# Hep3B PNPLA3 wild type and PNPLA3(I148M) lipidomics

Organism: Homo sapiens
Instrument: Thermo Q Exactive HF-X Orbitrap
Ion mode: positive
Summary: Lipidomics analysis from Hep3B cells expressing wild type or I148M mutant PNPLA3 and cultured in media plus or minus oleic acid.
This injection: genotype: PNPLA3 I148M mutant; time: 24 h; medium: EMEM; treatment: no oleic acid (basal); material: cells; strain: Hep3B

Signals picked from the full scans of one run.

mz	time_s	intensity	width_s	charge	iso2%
764.5221	747	4.9e5	5	-	-
655.5657	748	5.6e6	6	1	-
858.5964	748	3.1e6	8	1	-
915.5945	748	2.4e6	5	1	-
826.5585	748	1.3e6	5	-	-
772.5247	749	2.3e6	6	-	-
564.5348	749	2.1e6	6	1	-
828.5750	749	1.6e6	10	-	-
778.6056	749	1.3e6	4	-	-
820.6214	749	9.5e5	5	-	-
1595.1799	750	2.5e6	7	-	-
741.4369	750	1.3e6	7	-	-
719.5418	750	1.1e6	6	-	-
740.4207	751	3.2e6	6	-	-
728.7866	751	3.1e6	5	-	-
1568.1607	751	2.8e6	4	1	-
1502.1145	751	1.3e6	12	1	-
804.6200	751	1.0e6	7	-	-
889.5800	752	4.9e6	6	1	-
1570.1746	752	3.6e6	6	1	-
1516.1294	752	2.7e6	5	1	89
734.9404	752	1.6e6	5	1	-
734.2166	752	1.4e6	5	-	-
632.5247	752	1.0e6	7	-	-
1596.1918	753	4.7e6	6	1	-
1594.1766	753	2.3e6	6	-	-
1649.1567	753	2.2e6	4	1	-
1506.1435	753	1.9e6	7	-	-
1519.1467	754	2.5e6	11	-	-
1526.1157	754	2.3e6	8	1	-
761.9820	754	1.6e6	19	-	-
214.4885	754	3.7e6	10	-	-
760.7129	755	4.3e6	17	-	-
864.6379	756	2.4e6	11	-	-
651.5349	757	4.5e6	8	1	-
214.4843	757	4.0e6	23	-	-
760.1877	757	3.7e6	6	-	-
772.0751	757	2.0e6	15	-	-
302.7922	757	1.5e6	25	-	-
1578.1481	759	3.3e6	10	1	-
1152.3652	759	2.6e6	10	-	-
1544.6563	759	2.2e6	13	2	-
761.2115	759	1.9e6	19	-	-
1525.1793	759	1.2e6	7	-	-
760.4565	760	4.5e6	16	1	-
760.4102	760	3.5e6	19	3	-
824.6160	760	3.3e6	23	-	-
1151.3632	760	2.5e6	10	2	-
761.7382	760	1.6e6	6	-	-
771.5735	761	2.3e6	11	-	-
761.1938	761	1.7e6	7	-	-
728.6046	761	1.3e6	5	-	-
755.4791	761	3.2e6	12	-	-
692.5222	761	3.1e6	10	1	-
767.7717	761	3.1e6	11	-	-
1531.6516	761	2.5e6	12	-	-
910.6473	761	1.7e6	5	-	-
1542.1455	762	4.0e6	8	1	101
1164.8738	762	2.0e6	11	-	-
1545.6649	762	1.7e6	7	-	-
779.5583	762	1.6e6	12	-	-
760.9809	763	3.0e6	16	-	-
1568.1586	763	1.8e6	11	1	-
790.6133	764	3.6e6	17	-	-
788.6500	764	1.6e6	7	-	-
824.5575	764	1.4e6	12	-	-
821.5879	765	5.5e6	9	-	-
785.0846	765	1.4e6	5	-	-
1558.1702	766	1.8e6	7	-	-
825.6186	766	1.7e6	24	-	-
882.6060	767	5.1e6	7	1	-
798.5397	767	2.3e6	27	1	-
780.5543	767	2.1e6	13	-	-
865.5794	767	1.9e6	6	-	-
800.6091	767	1.2e6	12	-	-
806.5683	767	1.2e6	12	-	-
1572.1917	768	6.1e6	17	1	52
750.5444	768	3.7e6	9	1	-
1436.0694	768	4.4e6	6	1	39
804.6214	768	1.2e6	13	-	-
302.7882	768	1.1e6	4	-	-
740.5190	769	4.2e6	9	1	-
787.6887	769	2.6e6	10	-	-
1575.2049	769	1.5e6	6	-	-
600.4671	769	1.3e6	16	-	-
1000.9000	770	2.8e6	6	-	-
1508.1453	770	1.4e6	11	-	-
1526.1141	770	1.3e6	10	1	-
787.0120	770	1.3e6	7	-	-
1462.0835	771	6.1e6	8	1	49
780.1937	771	2.7e6	15	-	-
986.8850	771	2.5e6	6	-	-
759.6281	771	1.5e6	10	-	-
781.1837	771	1.5e6	14	-	-
920.6214	772	2.1e6	5	-	-
643.5656	772	1.8e6	6	-	-
1570.1777	773	5.0e6	11	1	-
1507.1423	773	3.1e6	12	-	-
793.0868	774	1.9e6	14	-	-
738.6519	774	1.5e6	8	-	-
963.9057	774	5.7e6	7	1	20
1596.1933	774	3.4e6	12	1	56
227.0701	774	8.6e5	8	-	-
202.6512	774	8.3e5	10	-	-
537.5350	775	1.7e6	17	-	-
1620.1922	775	1.2e6	5	1	73
202.6467	775	8.0e5	17	-	-
866.5897	776	6.8e6	8	1	-
832.5817	776	5.3e6	10	-	-
1557.1556	776	2.0e6	10	-	-
864.5747	776	1.7e6	7	-	-
750.5249	776	1.3e6	4	-	-
482.4049	776	9.0e5	5	-	-
1486.0843	777	2.5e6	16	1	-
803.9001	777	1.7e6	11	-	-
817.3860	777	1.7e6	13	-	-
738.5439	778	1.8e6	5	-	-
1582.1675	778	1.3e6	17	-	-
632.5689	779	1.3e6	4	-	-
1006.8612	779	1.3e6	9	-	-
1001.9053	780	2.4e6	10	-	-
579.5346	780	2.2e6	8	1	-
768.1663	780	1.5e6	10	-	-
1605.1652	780	1.4e6	13	-	-
813.5466	780	9.0e5	4	-	-
1930.8768	781	1.7e6	5	2	-
1550.1224	781	1.5e6	16	-	-
1517.1295	781	1.0e6	9	-	-
1943.3855	781	9.0e5	9	-	-
774.8127	781	5.3e6	7	-	-
762.3685	781	5.3e6	7	-	-
763.3564	781	2.5e6	8	-	-
775.8312	781	2.4e6	7	-	-
1547.5990	781	1.7e6	7	2	-
1502.1144	781	1.6e6	9	1	-
1942.3877	781	1.2e6	6	2	-
1916.8954	781	1.1e6	4	-	-
1934.3849	781	9.3e5	5	-	-
214.4810	782	2.1e6	7	-	-
1919.8757	782	1.8e6	7	2	-
1005.8566	782	1.7e6	12	-	-
341.3049	782	1.3e6	8	-	-
806.5063	783	2.2e6	10	-	-
788.0264	783	1.3e6	5	-	-
1516.1261	783	1.2e6	13	-	-
628.5075	783	1.1e6	13	-	-
571.4600	783	9.2e5	10	-	-
606.5534	784	6.5e6	14	-	-
1580.1603	784	5.2e6	12	1	-
965.9129	784	1.3e6	7	-	-
821.5895	784	1.3e6	9	-	-
1606.1719	784	9.4e5	9	-	-
852.5071	784	9.3e5	9	-	-
836.5687	784	8.4e5	5	-	-
1562.1160	785	5.6e6	11	1	46
659.5429	785	4.5e6	11	1	-
1943.8891	785	9.5e5	4	-	-
760.5030	786	2.2e6	8	-	-
1584.1139	786	1.7e6	6	1	51
1604.1627	786	1.3e6	14	-	-
578.5218	786	1.2e6	6	-	-
1551.1213	786	1.1e6	13	-	-
829.5772	786	1.1e6	7	-	-
653.5494	787	3.1e6	9	1	-
540.5341	787	1.8e6	7	-	-
888.6467	787	1.4e6	20	-	-
607.5570	788	1.6e6	10	-	-
667.5286	788	1.5e6	7	-	-
1283.8202	788	1.3e6	6	-	-
848.5565	788	8.5e5	10	-	-
786.6669	788	3.3e6	15	-	-
828.5737	788	1.9e6	10	-	-
339.2891	788	1.9e6	8	-	-
761.6682	788	1.3e6	5	-	-
663.4958	788	1.2e6	8	-	-
1576.1397	788	1.0e6	14	-	-
748.6255	788	7.6e5	7	-	-
832.5818	789	5.6e6	11	1	-
733.6211	789	5.3e6	12	1	-
689.5118	789	1.6e6	8	1	-
679.4690	789	1.2e6	7	-	-
641.5137	789	1.2e6	9	-	-
777.5629	789	1.1e6	7	-	-
705.4844	789	1.1e6	7	-	-
664.4976	789	9.8e5	3	-	-
815.5613	789	7.0e5	18	-	-
385.2733	789	6.5e5	4	-	-
730.5369	789	5.9e5	33	-	-
313.3210	789	5.0e5	6	-	-
313.2734	790	1.6e6	15	-	-
1548.1849	790	1.1e6	14	-	-
1475.1007	790	9.1e5	4	-	-
864.5751	790	7.6e5	6	-	-
740.5192	790	7.1e5	12	-	-
812.5423	791	2.9e6	27	1	-
815.6249	791	2.8e6	14	-	-
825.5593	791	1.6e6	23	-	-
799.5439	791	1.2e6	24	-	-
1449.0869	791	1.2e6	5	1	-
1577.1454	791	1.1e6	8	-	-
1598.2085	791	1.1e6	14	1	-
1568.1570	791	6.0e5	7	-	-
816.5750	792	4.0e6	31	1	-
751.5934	792	1.1e6	15	-	-
858.5980	792	1.0e6	13	-	-
787.0098	792	7.0e5	4	-	-
1546.1810	793	2.3e6	16	-	-
754.6163	793	1.8e6	40	-	-
781.1806	793	9.4e5	22	-	-
889.6513	793	9.0e5	14	-	-
794.1058	793	8.0e5	20	-	-
658.5935	793	6.6e5	9	-	-
824.5563	794	2.9e6	24	-	-
790.6088	794	1.8e6	16	-	-
804.5748	794	1.8e6	16	-	-
1574.2011	794	1.2e6	15	-	-
1543.1448	794	6.3e5	11	-	-
838.5576	794	6.2e5	43	-	-
550.6282	794	4.3e6	8	1	-
786.6858	794	3.5e6	18	1	-
787.5183	794	1.8e6	17	1	-
786.7102	794	1.3e6	11	-	-
703.5740	794	1.3e6	49	-	-
782.5057	794	6.3e5	10	-	-
412.7770	794	5.5e5	6	-	-
1519.1523	794	5.3e5	8	-	-
809.6500	795	3.2e6	16	-	-
786.5324	795	2.8e6	17	1	34
1504.1309	795	2.8e6	10	1	59
1534.0964	795	1.4e6	7	1	-
1514.1105	795	1.3e6	7	-	-
786.4905	795	1.3e6	17	-	-
1336.8546	795	9.9e5	5	-	-
836.5439	795	8.4e5	14	-	-
786.2005	795	7.4e5	17	-	-
882.6054	795	6.7e5	6	-	-
785.0864	795	5.7e5	13	-	-
1531.1501	796	4.6e6	8	1	22
1488.1003	796	4.1e6	5	1	46
787.6721	796	1.4e6	17	-	-
752.5593	796	1.2e6	8	-	-
282.2789	796	1.0e6	10	-	-
1492.1260	796	7.4e5	4	-	-
786.4415	796	7.1e5	11	-	-
1510.0833	796	6.6e5	7	1	-
870.5522	796	5.7e5	15	-	-
566.5506	797	1.0e6	7	-	-
1552.1298	797	9.5e5	19	1	-
1518.1443	797	7.9e5	9	-	-
782.6059	797	6.3e5	10	-	-
1527.1180	797	4.8e5	6	-	-
1148.7669	798	1.4e6	7	-	-
810.6482	798	1.2e6	10	1	-
840.5744	800	2.0e6	14	1	-
830.6378	800	1.9e6	21	1	-
795.6082	800	7.3e5	21	-	-
786.9923	800	5.7e5	5	-	-
826.5588	801	1.0e6	16	1	-
771.6363	801	8.4e5	11	-	-
660.5567	801	7.2e5	9	-	-
341.3050	801	6.7e5	12	-	-
700.6067	801	6.4e5	59	-	-
631.5658	802	5.9e6	6	1	11
908.6219	802	5.3e6	6	1	18
891.5951	802	2.2e6	6	1	-
825.6185	802	1.5e6	26	-	-
804.6203	802	1.0e6	16	-	-
802.5750	802	7.3e5	8	-	-
913.5789	802	6.1e5	7	-	-
829.6788	802	5.9e5	11	-	-
703.6545	802	5.1e5	6	-	-
798.5973	803	5.3e6	35	1	-
798.5416	803	2.0e6	24	-	-
809.0832	803	8.4e5	7	-	-
781.5556	803	7.0e5	39	-	-
792.6059	803	6.2e5	11	-	-
755.4816	803	5.0e5	6	-	-
767.7685	803	4.9e5	7	-	-
234.0971	803	4.8e5	16	-	-
818.6063	804	3.0e6	14	1	-
876.5698	804	9.6e5	11	1	-
944.5575	804	6.3e5	18	-	-
767.6030	804	5.3e5	10	-	-
704.5784	804	5.3e5	30	-	-
527.4347	805	6.4e5	60	-	-
1349.0588	806	1.2e6	8	1	45
730.6610	806	5.1e5	11	-	-
800.5471	806	5.0e5	7	-	-
1106.7559	807	8.3e5	8	1	38
1323.0418	807	7.6e5	7	1	-
1309.8352	808	1.3e6	6	1	38
848.6166	808	1.3e6	14	-	-
628.4993	808	1.0e6	82	-	-
741.5421	808	7.8e5	4	1	-
745.6215	808	5.7e6	16	1	-
1103.9395	808	3.3e6	5	1	41
806.5685	808	3.1e6	9	1	-
579.4383	808	2.4e6	5	1	-
558.5088	808	2.4e6	6	1	-
691.5273	808	1.1e6	7	-	-
793.0863	808	7.1e5	15	-	-
1331.8157	808	5.6e5	7	1	-
285.2422	809	2.1e6	7	-	-
523.4721	809	1.5e6	6	1	-
686.5738	809	1.3e6	7	-	-
680.4799	809	1.2e6	80	-	-
707.5404	809	8.9e5	16	-	-
1129.9552	810	2.3e6	7	1	40
779.5731	810	9.1e5	14	-	-
849.6203	810	7.4e5	14	-	-
483.4083	810	5.4e5	12	-	-
714.6594	810	5.0e5	8	-	-
747.6280	811	8.6e5	19	-	-
751.5938	812	1.3e6	15	-	-
723.5106	812	5.4e5	69	-	-
1080.7400	813	4.3e6	7	1	25
605.4540	813	2.7e6	11	1	-
706.5380	813	2.0e6	42	-	-
1102.7216	813	8.3e5	5	1	-
591.4868	813	6.9e5	12	-	-
1097.7669	813	6.7e5	7	1	-
754.4940	813	5.2e5	22	-	-
846.5993	813	5.2e5	12	-	-
876.6466	814	6.1e5	17	-	-
655.4695	815	5.9e6	6	1	12
1155.9704	815	2.8e6	8	1	31
1205.9861	815	1.7e6	7	1	59
796.6179	815	1.1e6	27	-	-
584.5247	816	5.3e6	8	1	8
862.6310	816	5.2e6	16	1	-
313.2734	816	4.3e6	7	1	-
681.4847	816	4.1e6	11	1	15
850.6315	816	2.4e6	29	-	-
549.4877	816	2.1e6	9	1	-
803.6251	816	2.1e6	21	-	-
617.5137	816	2.1e6	5	1	-
1363.0738	816	1.1e6	16	-	-
658.5939	816	7.4e5	20	-	-
1375.0738	816	6.2e5	15	1	-
1413.0890	816	6.0e5	7	1	-
673.5286	816	5.3e5	33	-	-
287.2366	816	5.1e5	5	-	-
311.2578	817	2.2e6	13	1	-
1232.0021	817	1.5e6	6	1	-
798.6550	817	1.5e6	13	-	-
575.5028	817	1.2e6	10	-	-
934.6374	817	1.2e6	5	-	-
361.2734	817	1.1e6	9	-	-
1258.0168	817	7.1e5	11	-	-
1560.1951	817	6.5e5	22	-	-
524.5399	818	3.4e6	7	1	-
339.2891	818	2.9e6	10	1	-
1181.9862	818	1.9e6	14	1	30
643.5290	818	1.9e6	9	1	-
617.5504	818	9.3e5	10	-	-
1439.1027	818	6.3e5	5	1	-
1518.1453	818	6.3e5	13	1	-
610.5404	818	4.8e6	8	-	-
780.5513	818	1.6e6	38	-	-
592.5372	818	1.2e6	11	-	-
780.9412	818	8.4e5	15	-	-
775.6867	818	6.9e5	17	-	-
1532.1588	818	6.9e5	10	1	-
1569.1612	818	5.0e5	5	-	-
768.3364	819	7.8e5	15	-	-
1259.0214	819	7.1e5	9	-	-
1401.0882	819	7.0e5	15	1	-
1564.1320	819	6.5e5	8	1	101
1557.1629	819	5.8e5	6	1	-
805.8866	819	5.5e5	15	-	-
483.4085	819	5.1e5	12	-	-
702.5423	820	4.8e6	11	1	11
1132.7717	820	2.1e6	8	1	28
774.5171	820	1.4e6	17	-	-
1503.1193	820	1.1e6	5	1	-
1389.0907	820	1.1e6	7	1	37
653.5494	820	8.4e5	7	1	-
864.5717	820	6.9e5	27	-	-
1582.1757	820	6.7e5	12	1	73
819.4297	820	6.1e5	13	-	-
1209.0034	820	5.1e5	12	-	-
1608.1910	820	4.9e5	11	-	-
629.5500	821	4.7e6	8	1	13
792.5510	821	4.4e6	9	1	-
797.6523	821	2.5e6	15	-	-
1544.1613	821	1.6e6	9	1	-
1540.1317	821	1.2e6	5	1	68
1570.1771	821	6.9e5	11	1	-
1506.1442	821	6.6e5	10	1	-
1427.1017	821	6.5e5	13	1	-
1528.1290	821	5.8e5	6	1	-
1531.1481	821	5.4e5	6	-	-
932.5566	821	5.4e5	19	-	-
591.5341	822	3.0e6	10	-	-
850.5714	822	1.2e6	16	1	31
858.5976	822	9.0e5	13	-	-
766.5715	822	8.3e5	20	-	-
740.5562	822	6.5e5	22	-	-
728.5589	823	4.1e6	11	1	11
860.6138	823	3.7e6	17	-	-
